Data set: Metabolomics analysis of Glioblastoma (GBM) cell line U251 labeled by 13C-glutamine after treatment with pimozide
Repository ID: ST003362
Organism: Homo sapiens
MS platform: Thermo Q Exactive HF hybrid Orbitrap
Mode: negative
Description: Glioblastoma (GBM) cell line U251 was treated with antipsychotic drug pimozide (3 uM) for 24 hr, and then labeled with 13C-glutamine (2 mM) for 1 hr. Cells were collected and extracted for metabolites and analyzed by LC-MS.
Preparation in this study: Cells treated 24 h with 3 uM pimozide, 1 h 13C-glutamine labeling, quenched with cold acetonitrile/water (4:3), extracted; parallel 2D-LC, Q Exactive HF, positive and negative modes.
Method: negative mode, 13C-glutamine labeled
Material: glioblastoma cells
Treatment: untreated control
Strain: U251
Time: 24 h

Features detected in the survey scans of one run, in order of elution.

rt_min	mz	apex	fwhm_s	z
12.23	339.053	2.4e5	5	1
12.24	246.990	2.1e5	21	-
12.24	279.016	3.4e5	5	1
12.24	229.980	1.7e5	33	-
12.24	228.980	1.5e6	34	-
12.24	269.012	2.4e5	9	-
12.25	119.035	1.6e5	84	-
12.28	306.958	1.9e5	59	-
12.31	286.911	2.5e5	5	-
12.32	210.931	6.6e5	6	-
12.32	157.872	1.6e5	6	-
12.32	302.966	4.5e5	9	1
12.32	144.978	3.6e5	56	-
12.32	155.874	2.1e5	6	-
12.32	208.934	1.1e6	6	-
12.38	262.962	2.7e5	6	1
12.38	397.025	1.8e5	5	1
12.38	267.016	3.2e5	9	1
12.38	339.054	3.1e5	6	1
12.38	191.020	2.5e5	4	-
12.39	260.966	3.8e5	6	-
12.40	356.993	7.0e5	7	1
12.40	301.018	2.7e5	33	-
12.42	147.030	2.2e5	9	-
12.43	230.976	1.7e5	61	-
12.53	144.991	1.7e5	33	-
12.54	172.010	1.5e5	36	-
12.56	210.048	2.1e5	49	-
12.57	155.874	3.4e5	20	-
12.58	248.986	2.3e5	47	-
12.58	211.041	6.6e5	37	-
12.58	157.872	2.6e5	20	-
12.58	208.934	6.0e5	26	-
12.59	248.973	3.2e5	6	-
12.60	61.017	2.4e5	206	-
12.61	75.009	4.3e5	376	-
12.63	60.016	4.3e5	67	-
12.76	113.003	1.5e5	33	-
12.76	262.962	1.7e5	43	-
12.85	290.903	2.1e5	40	-
12.85	204.944	1.8e5	42	-
12.85	270.025	1.6e5	4	-
12.85	72.993	2.1e5	14	-
12.87	252.087	1.4e6	3	1
12.87	182.989	3.7e5	53	-
12.89	215.092	2.5e5	6	1
12.91	257.819	3.0e5	25	-
12.91	184.985	1.6e5	45	-
12.91	255.822	3.2e5	25	-
12.94	197.808	2.5e5	22	-
12.94	195.811	2.0e5	26	-
12.94	236.916	1.7e5	38	-
12.95	164.836	1.0e6	56	-
12.95	158.847	2.1e5	57	-
13.09	564.289	1.6e5	3	2
13.13	132.953	1.6e5	82	-
13.14	233.048	1.8e5	68	-
13.28	185.082	1.7e5	4	-
13.28	100.968	1.8e5	81	-
13.28	222.090	9.1e5	3	1
13.28	254.100	4.3e5	3	1
13.30	254.049	6.6e5	3	1
13.35	159.066	1.4e6	4	1
13.39	215.092	2.0e5	3	1
13.46	115.076	5.4e5	4	1
13.51	210.049	1.9e5	3	-
13.52	182.010	6.4e5	6	-
13.58	243.087	1.6e5	3	-
13.64	202.108	2.5e5	3	1
13.66	116.929	2.6e5	55	-
13.70	274.111	3.4e5	2	1
13.77	202.108	2.4e5	3	1
13.78	261.070	3.3e5	10	1
13.78	183.066	7.9e5	3	1
13.80	154.015	6.7e5	4	1
13.87	171.066	3.0e5	3	-
13.92	455.124	3.2e5	3	1
13.97	190.928	2.4e5	197	-
14.05	455.124	3.5e5	3	1
14.05	179.035	2.8e5	5	-
14.11	403.165	3.6e5	3	1
14.14	487.305	2.3e5	3	1
14.29	173.082	4.0e5	3	1
14.29	127.076	1.9e5	5	1
14.30	171.066	1.1e6	5	1
14.36	202.091	2.0e5	3	-
14.37	187.098	1.9e5	4	1
14.45	236.093	3.0e5	3	1
14.51	259.001	2.5e5	176	-
14.53	568.208	1.9e5	2	2
14.55	91.004	1.0e6	394	-
14.60	207.066	1.8e5	3	1
14.73	178.978	3.2e5	109	-
14.80	200.129	5.4e5	3	1
14.81	182.009	1.1e6	6	-
14.86	229.108	2.2e5	3	1
14.87	173.082	9.6e5	4	1
14.89	261.134	2.2e5	3	1
14.89	199.097	2.6e5	9	1
14.91	353.049	1.2e6	4	1
15.08	132.868	1.1e6	47	-
15.10	144.045	1.9e5	4	-
15.16	134.865	1.2e6	46	-
15.16	136.863	4.1e5	46	-
15.19	121.029	5.3e5	5	1
15.27	237.077	7.7e5	4	-
15.36	182.046	2.1e5	4	-
15.44	255.087	2.6e5	5	-
15.45	249.032	5.7e5	8	-
15.52	229.108	2.0e5	3	-
15.57	171.103	3.6e5	4	-
15.57	93.035	2.3e5	4	1
15.59	237.077	2.2e5	3	1
15.61	256.155	4.1e5	2	1
15.62	145.087	4.4e5	5	1
15.63	227.092	7.9e5	3	1
15.65	357.239	1.7e5	2	1
15.65	221.082	1.7e5	3	1
15.69	192.989	1.5e5	74	-
15.69	173.082	2.3e5	3	1
15.72	138.020	7.9e5	5	1
15.73	231.123	2.1e5	3	1
15.74	273.016	1.7e5	133	-
15.77	166.015	8.0e5	3	1
15.78	213.056	2.9e5	3	1
15.78	288.127	2.7e5	3	1
15.78	237.077	2.6e5	3	1
15.86	257.103	2.1e5	3	1
15.88	291.007	4.3e5	69	1
15.88	276.991	3.8e5	56	-
15.94	216.106	1.9e5	4	1
15.96	275.149	1.7e5	2	1
15.98	250.121	1.7e5	2	1
16.00	373.189	2.7e5	2	1
16.00	383.218	1.8e5	2	1
16.03	243.123	2.4e5	3	1
16.04	199.000	2.2e5	11	-
16.04	245.139	1.9e5	9	-
16.10	329.190	2.1e5	3	1
16.15	211.000	2.7e5	44	1
16.25	159.103	2.4e5	3	1
16.36	257.139	1.7e5	6	1
16.38	202.116	1.9e5	3	-
16.44	239.092	2.5e5	4	-
16.45	86.008	1.9e5	446	-
16.57	308.998	5.7e5	45	-
16.57	245.002	1.8e5	43	-
16.60	239.092	2.4e5	6	1
16.63	264.137	1.6e5	2	1
16.68	257.139	2.6e5	3	1
16.73	230.122	2.0e5	5	-
16.74	323.013	3.3e5	65	-
16.75	170.987	2.0e5	32	-
16.77	228.990	8.0e5	29	-
16.77	231.006	3.6e5	29	-
16.77	168.103	2.8e5	3	1
16.78	183.005	5.9e5	4	1
16.81	215.129	1.9e5	3	1
16.81	190.994	1.7e5	52	-
16.84	159.103	2.2e5	3	1
16.84	294.982	1.9e5	29	-
16.86	208.984	2.1e5	28	-
16.86	293.006	2.2e5	31	-
16.87	247.001	1.0e6	29	-
16.88	152.997	1.6e5	24	-
16.88	211.097	8.7e5	3	1
16.88	176.998	3.3e5	27	-
16.88	239.092	2.4e5	3	1
16.90	173.082	1.8e5	3	1
16.99	215.129	8.6e5	2	1
17.01	213.015	2.0e5	3	-
17.07	171.103	1.6e5	3	1
17.13	152.035	2.8e5	7	-
17.13	205.009	1.6e5	55	-
17.14	223.097	2.2e5	3	1
17.15	355.020	3.5e5	43	-
17.15	351.009	1.7e5	68	-
17.15	337.030	1.6e5	43	-
17.15	310.163	8.8e5	2	1
17.15	278.152	5.8e5	2	1
17.15	341.004	4.9e5	43	-
17.15	241.010	2.3e5	24	-
17.15	289.009	1.7e5	34	-
17.15	232.985	1.7e5	16	-
17.15	368.998	1.7e5	61	-
17.17	173.118	3.4e5	3	1
17.19	326.988	3.1e5	34	1
17.21	357.061	4.3e5	2	1
17.21	223.000	3.3e5	40	-
17.23	269.081	1.7e5	2	1
17.27	279.007	8.9e5	10	1
17.28	401.087	2.1e5	2	1
17.30	259.001	2.6e5	12	-
17.32	274.994	1.8e5	23	-
17.32	358.994	3.1e5	35	-
17.32	248.997	2.7e5	19	-
17.36	246.981	1.2e6	8	-
17.36	373.011	3.8e5	45	1
17.38	244.137	1.1e6	8	1
17.41	321.017	1.6e5	30	-
17.43	255.006	1.7e5	26	1
17.44	233.082	1.5e5	3	1
17.44	387.027	1.6e5	41	-
17.48	218.988	3.3e5	8	-
17.48	220.984	2.3e5	8	1
17.49	238.995	5.1e5	14	-
17.49	260.997	3.1e5	8	1
17.50	240.990	4.9e5	8	1
17.50	307.000	2.2e5	36	-
17.51	229.144	5.1e5	2	-
17.51	310.996	3.8e5	9	-
17.52	391.000	3.1e5	40	-
17.52	194.988	2.6e5	7	-
17.52	130.992	2.2e5	7	-
17.55	330.174	2.1e5	7	1
17.56	268.985	2.4e5	9	1
17.59	296.998	1.4e6	5	1
17.60	202.994	1.7e5	8	-
17.61	273.016	1.7e5	10	-
17.61	269.139	2.2e5	3	1
17.63	339.008	2.7e5	30	-
17.64	311.014	1.6e5	17	-
17.67	235.097	2.1e5	2	1
17.68	144.992	1.7e5	8	-
17.69	278.987	5.2e5	11	-
17.70	94.995	2.5e5	7	-
17.71	281.003	2.3e5	6	1
17.71	269.139	2.7e5	3	1
17.72	305.082	4.9e5	2	1
17.72	405.017	2.4e5	45	1
17.72	262.993	2.4e5	7	-
17.72	220.984	2.2e5	5	1
17.72	324.991	2.1e5	20	-
17.72	213.149	1.9e5	4	1
17.72	303.007	2.3e5	21	-
17.73	245.002	2.2e5	7	-
17.74	280.985	1.8e5	14	1
17.74	276.991	1.6e5	6	-
17.75	289.069	2.7e5	2	-
17.77	227.129	1.8e5	2	1
17.77	287.012	2.6e5	33	-
17.80	259.000	2.8e5	5	1
17.82	240.990	1.1e6	4	-
17.82	326.988	2.2e5	6	1
17.82	258.981	1.7e5	9	-
17.83	343.020	1.8e5	17	-
17.84	291.007	3.0e5	8	-
17.86	255.066	2.0e5	3	-
17.87	207.102	3.4e5	3	1
17.87	329.004	3.2e5	12	-
17.87	423.007	2.3e5	46	-
17.87	283.001	2.2e5	47	-
17.88	315.181	1.7e5	3	1
17.92	234.983	2.2e5	3	1
17.92	256.985	1.6e6	3	1
17.92	282.982	5.5e5	4	1
17.92	328.987	2.9e5	3	-
17.96	243.160	7.0e5	3	-
17.98	272.997	2.4e5	20	-
17.99	258.981	6.9e5	6	1
17.99	305.003	5.3e5	19	-
18.01	294.982	1.6e5	6	-
18.01	361.011	3.5e5	12	-
18.02	326.988	1.7e5	6	-
18.06	318.982	3.0e5	5	1
18.06	356.998	4.6e5	17	1
18.06	320.997	4.4e5	10	1
18.06	300.991	2.5e5	51	-
18.06	284.997	1.7e5	86	-
18.06	296.978	2.9e5	3	1
18.06	455.013	1.5e5	64	-
18.07	276.991	1.5e5	5	-
18.11	346.994	3.5e5	6	1
18.12	353.004	1.6e5	32	1
18.14	209.155	6.5e5	3	1
18.14	146.966	3.5e5	85	-
18.14	321.132	3.2e5	3	1
18.14	177.092	1.0e6	2	1
18.16	274.976	9.8e5	3	-
18.17	191.108	8.9e5	3	1
18.17	257.139	2.2e5	6	1
18.20	134.865	4.1e5	139	-
18.24	379.000	4.1e5	9	1
18.24	132.868	4.1e5	140	-
18.29	338.988	3.6e5	7	1
18.29	374.986	2.4e5	17	1
18.32	337.009	1.9e5	27	1
18.38	325.009	2.7e5	23	-
18.39	322.993	3.5e5	28	-
18.40	293.175	4.5e5	3	1
18.42	298.994	1.9e5	6	1
18.46	264.990	2.7e5	5	1
18.47	323.150	3.4e5	3	1
18.48	370.993	1.5e5	30	-
18.57	342.999	2.9e5	14	-
18.67	355.000	2.5e5	26	1
18.72	420.250	4.3e5	2	1
18.79	195.139	2.6e5	3	1
18.79	224.093	2.3e5	3	1
18.88	293.175	2.5e5	3	1
18.91	360.989	1.7e5	9	1
18.93	372.989	2.1e5	12	1
18.94	210.077	3.2e5	3	1
18.97	236.092	1.6e5	3	1
19.13	253.083	3.7e5	3	1
19.35	275.165	3.8e5	3	1
19.72	239.067	2.0e5	3	-
19.80	221.154	1.7e5	3	1
19.90	233.154	1.2e6	3	1
20.07	118.924	8.5e5	53	-
20.07	277.144	1.6e5	2	1
20.36	316.948	8.4e5	116	-
20.36	384.935	4.4e5	91	-
20.36	452.922	2.9e5	77	-
20.36	520.909	1.8e5	64	-
20.41	249.149	2.3e5	3	-
20.73	387.156	5.5e5	3	1
21.06	182.989	1.1e6	162	-
21.06	228.994	5.1e5	162	-
21.06	99.926	8.1e5	90	-
21.07	387.156	3.4e5	11	-
21.66	398.233	4.5e5	3	1
21.84	145.923	1.5e6	37	-
21.84	116.921	1.2e6	49	-
21.84	113.926	5.2e5	49	-
21.84	396.218	1.6e5	2	-
21.84	98.939	1.3e6	40	-
21.84	102.932	6.8e5	40	-
21.85	117.919	2.9e5	51	-
21.88	142.929	6.7e5	37	-
21.88	212.911	2.9e5	32	1
21.88	312.836	7.6e5	15	1
21.88	200.859	3.0e5	17	-
21.89	377.272	3.8e5	4	-
21.98	355.158	7.0e5	3	1
21.99	162.982	1.7e5	29	-
22.11	158.939	6.1e5	1	-
22.11	135.895	4.2e5	1	-
22.12	136.891	1.3e6	1	-
22.12	135.971	1.1e6	2	-
22.12	141.924	9.9e5	1	-
22.12	94.925	8.1e5	1	-
22.12	119.947	4.8e5	1	-
22.12	100.961	2.8e5	1	-
22.12	323.909	2.0e5	1	-
22.12	121.944	1.7e5	1	-
22.12	289.889	1.6e5	1	-
22.12	123.902	1.4e6	1	-
22.12	225.796	1.2e6	1	-
22.12	92.928	1.2e6	1	-
22.12	296.890	1.1e6	1	-
22.12	125.900	1.0e6	1	1
22.12	364.877	8.0e5	1	-
22.12	134.047	7.5e5	1	-
22.12	298.887	7.5e5	1	-
22.12	224.803	6.7e5	1	-
22.12	432.864	5.9e5	1	-
22.12	500.851	5.1e5	1	-
22.12	228.902	4.5e5	1	-
22.12	226.801	4.5e5	1	-
22.12	366.874	4.2e5	1	-
22.12	434.862	4.1e5	1	-
22.12	333.938	4.0e5	1	-
22.12	568.839	3.8e5	1	-
22.12	232.763	3.5e5	1	-
22.12	139.002	3.5e5	1	-
22.12	159.869	3.4e5	1	-
22.12	502.849	3.3e5	1	-
22.12	172.941	3.2e5	1	-
22.12	218.988	3.2e5	1	-
22.12	227.793	3.1e5	1	-
22.12	230.899	2.9e5	1	-
22.12	636.827	2.8e5	1	-
22.12	68.996	2.7e5	4	-
22.12	401.925	2.6e5	1	-
22.12	250.994	2.5e5	1	-
22.12	570.838	2.4e5	1	-
22.12	265.950	2.3e5	1	-
22.12	200.998	2.1e5	1	-
22.12	469.912	1.9e5	1	-
22.12	184.916	1.8e5	1	-
22.12	230.766	1.8e5	1	-
22.12	197.963	1.8e5	1	-
22.12	638.824	1.7e5	1	-
22.12	268.985	1.7e5	1	-
22.12	278.972	1.6e5	1	-
22.12	398.950	1.4e6	1	-
22.12	262.976	1.4e6	1	1
22.12	466.937	1.2e6	1	-
22.12	98.907	1.1e6	1	-
22.12	578.868	1.0e6	1	1
22.12	170.944	9.5e5	1	-
22.12	138.860	8.4e5	1	-
22.12	534.924	8.2e5	1	-
22.12	656.885	8.0e5	1	-
22.12	367.906	7.6e5	1	1
22.12	164.928	7.4e5	1	-
22.12	100.904	7.3e5	1	-
22.12	339.911	6.9e5	1	1
22.12	602.912	6.3e5	1	-
